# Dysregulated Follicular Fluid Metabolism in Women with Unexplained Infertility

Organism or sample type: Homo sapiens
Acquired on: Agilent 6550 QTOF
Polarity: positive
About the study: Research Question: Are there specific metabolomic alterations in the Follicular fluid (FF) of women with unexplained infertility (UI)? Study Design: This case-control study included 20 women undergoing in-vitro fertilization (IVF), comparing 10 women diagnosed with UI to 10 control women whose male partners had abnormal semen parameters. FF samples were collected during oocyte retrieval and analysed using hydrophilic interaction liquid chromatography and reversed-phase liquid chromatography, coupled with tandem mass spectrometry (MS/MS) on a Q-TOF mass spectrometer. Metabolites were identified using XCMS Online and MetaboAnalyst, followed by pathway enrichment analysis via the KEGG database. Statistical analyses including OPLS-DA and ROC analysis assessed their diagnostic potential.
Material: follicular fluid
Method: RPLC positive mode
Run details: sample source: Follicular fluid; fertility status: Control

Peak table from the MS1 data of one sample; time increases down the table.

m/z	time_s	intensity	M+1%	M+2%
184.0707	733	1.8e4	8	-
902.6886	733	1.8e4	51	-
842.6525	733	1.0e4	53	-
777.6446	733	1.7e3	-	-
429.2112	733	1.6e3	-	-
890.6529	733	1.2e3	66	-
928.7036	733	1.2e3	65	-
967.8077	733	1.2e3	-	-
918.6832	733	1.1e3	72	-
768.6963	733	8.1e2	-	-
821.6361	737	7.7e3	-	-
894.6837	737	6.5e3	57	-
769.6423	737	1.0e3	-	-
637.3404	737	9.5e2	-	-
844.6671	741	4.7e3	42	-
372.2398	741	1.2e3	-	-
930.7205	741	1.2e3	-	-
368.2787	741	1.1e3	-	-
639.3396	741	1.0e3	-	-
870.6838	744	8.2e3	60	-
920.6980	744	1.5e3	73	-
594.3886	744	1.4e3	-	-
740.4605	744	1.3e3	-	-
906.7189	748	1.7e4	48	-
636.3389	748	2.3e3	-	-
740.3850	748	1.7e3	-	-
654.4096	748	1.4e3	-	-
358.2221	748	1.2e3	-	-
726.3878	748	1.1e3	-	-
560.4061	748	8.6e2	-	-
542.5340	748	8.4e2	-	-
856.7033	752	1.8e4	46	-
882.7151	752	8.5e3	-	-
592.3134	752	4.8e3	33	105
634.4441	752	3.5e3	41	-
618.4494	752	3.1e3	37	-
636.4153	752	2.6e3	37	50
426.3140	752	1.9e3	50	-
833.1490	752	1.7e3	-	-
653.4135	752	1.6e3	-	-
680.4417	752	1.5e3	-	-
135.0454	752	1.4e3	-	-
680.3646	752	1.2e3	-	-
784.4131	752	1.2e3	-	-
724.3912	752	1.0e3	-	-
724.4675	752	9.1e2	-	-
608.3845	755	5.2e3	32	-
805.6789	755	4.3e3	-	-
590.4187	755	4.2e3	-	-
442.3459	755	3.6e3	-	-
592.3896	755	3.5e3	36	-
638.3362	755	2.3e3	-	-
820.1414	755	2.1e3	-	-
846.6806	755	1.8e3	-	-
823.1455	755	1.3e3	-	-
697.4390	755	1.1e3	-	-
503.3701	755	1.0e3	-	-
840.6873	759	7.0e3	-	-
530.3979	759	4.5e3	-	-
486.3719	759	4.2e3	36	-
564.3594	759	4.1e3	-	-
574.4232	759	3.3e3	48	-
520.2580	759	2.9e3	36	-
678.4696	759	2.7e3	47	-
698.3586	759	2.1e3	-	-
662.4745	759	2.0e3	-	-
427.3218	759	1.4e3	-	-
923.7177	759	1.2e3	-	-
523.2579	759	1.2e3	-	-
826.1646	759	1.1e3	-	-
908.7314	763	4.4e3	-	-
872.6969	763	4.3e3	-	-
652.4102	763	3.2e3	-	-
883.7211	763	3.1e3	-	-
611.3050	763	1.6e3	-	-
932.7327	763	1.2e3	-	-
550.2853	766	5.9e3	32	-
706.5047	766	1.6e3	-	-
652.3336	769	2.3e3	-	-
565.3627	769	1.5e3	-	-
841.7044	774	1.6e4	54	-
564.2828	774	3.6e3	32	99
898.7129	774	2.6e3	66	-
835.1590	774	2.0e3	-	-
821.1460	774	1.9e3	-	-
873.7002	774	1.9e3	-	-
922.7127	774	1.8e3	-	-
458.3414	774	1.7e3	-	-
724.6012	774	1.3e3	-	-
776.5754	774	1.0e3	-	-
833.6983	777	6.3e3	51	-
476.2313	777	1.7e3	-	-
591.4221	777	1.5e3	-	-
858.7171	780	5.4e3	52	-
502.3672	780	2.9e3	-	-
834.1555	780	2.3e3	-	-
837.1647	780	2.0e3	-	-
696.4354	780	1.9e3	-	-
909.7371	780	1.7e3	-	-
824.1545	780	1.6e3	-	-
828.1519	780	1.4e3	-	-
843.7186	784	9.4e3	49	-
548.2873	784	5.6e3	34	-
608.3080	784	3.3e3	-	-
566.3573	784	1.7e3	-	-
871.6183	784	1.6e3	-	-
863.6848	784	1.4e3	-	-
724.5173	784	1.2e3	-	-
847.6801	784	1.1e3	-	-
893.6135	787	5.6e3	60	-
867.5969	787	4.0e3	58	-
522.2549	787	3.3e3	-	-
889.6100	787	3.1e3	-	-
654.3308	787	2.6e3	-	-
884.7292	787	2.0e3	-	-
891.6061	787	2.0e3	-	-
874.7087	787	1.4e3	-	-
512.4967	794	1.1e4	-	-
546.3912	794	4.6e3	-	-
881.6132	794	3.0e3	81	66
905.5809	794	2.5e3	64	62
750.5321	794	2.0e3	-	-
478.2287	794	1.6e3	-	-
540.5283	797	1.3e4	-	-
895.6281	797	1.2e4	51	47
656.5737	797	7.7e3	46	-
316.2340	797	7.0e3	-	-
628.5417	797	6.7e3	-	-
504.2618	797	5.1e3	31	97
286.1397	797	3.0e3	-	-
869.5997	797	2.2e3	-	-
286.2118	797	2.1e3	-	-
610.3828	797	1.9e3	-	-
951.5702	797	1.7e3	-	-
890.6162	797	1.6e3	-	-
637.2973	801	3.1e3	-	-
957.6202	801	1.8e3	-	-
873.6344	801	1.7e3	-	-
430.3735	801	1.6e3	-	-
317.2414	801	1.6e3	-	-
531.4005	804	1.1e4	33	-
391.2785	804	8.3e3	-	-
684.6046	804	7.4e3	-	-
242.2804	804	5.5e3	-	-
576.4578	804	4.2e3	-	-
119.0842	804	4.2e3	-	-
953.5807	804	3.1e3	54	65
593.4561	804	2.5e3	-	-
462.2338	804	2.4e3	-	-
398.3204	804	2.1e3	-	-
413.2630	804	1.8e3	-	-
861.6036	804	1.7e3	-	-
927.8081	807	5.5e3	-	-
302.3005	807	2.5e3	-	-
304.2954	807	2.4e3	-	-
484.4655	807	2.2e3	-	-
932.8466	807	1.9e3	-	-
642.5902	807	1.8e3	-	-
752.5493	807	1.7e3	-	-
666.6028	807	1.5e3	-	-
846.7389	807	1.5e3	-	-
600.5110	810	2.7e3	-	-
429.3666	810	2.5e3	-	-
640.5779	810	2.1e3	-	-
426.3510	810	1.8e3	-	-
600.4606	810	1.7e3	-	-
344.2745	810	1.5e3	-	-
716.6240	810	1.4e3	-	-
436.3361	814	1.9e4	-	-
274.2700	814	1.2e4	-	-
718.6403	814	1.1e4	54	-
415.2057	814	9.2e3	-	-
878.8040	814	6.4e3	51	26
929.8239	814	6.0e3	-	-
712.6359	814	5.4e3	46	-
541.5313	814	4.6e3	-	-
513.5001	814	4.2e3	-	-
685.6078	814	3.4e3	-	-
696.3660	814	3.2e3	-	-
629.5449	814	2.9e3	-	-
392.2819	814	2.7e3	-	-
585.2625	814	2.6e3	-	-
318.2511	814	2.5e3	-	-
446.2479	814	2.0e3	-	-
914.8025	814	1.6e3	-	-
290.2646	814	1.6e3	-	-
432.2323	818	7.1e3	28	-
592.4528	818	6.1e3	-	-
300.2853	818	4.1e3	-	-
740.6662	818	2.9e3	-	-
584.4654	818	2.6e3	-	-
724.5246	818	1.5e3	-	-
568.5622	821	5.2e3	42	-
916.8190	821	2.3e3	-	-
950.8039	821	2.2e3	-	-
638.5630	821	1.8e3	-	-
642.5583	821	1.7e3	-	-
628.4910	821	1.6e3	-	-
368.2746	821	1.6e3	-	-
416.2103	825	3.0e3	-	-
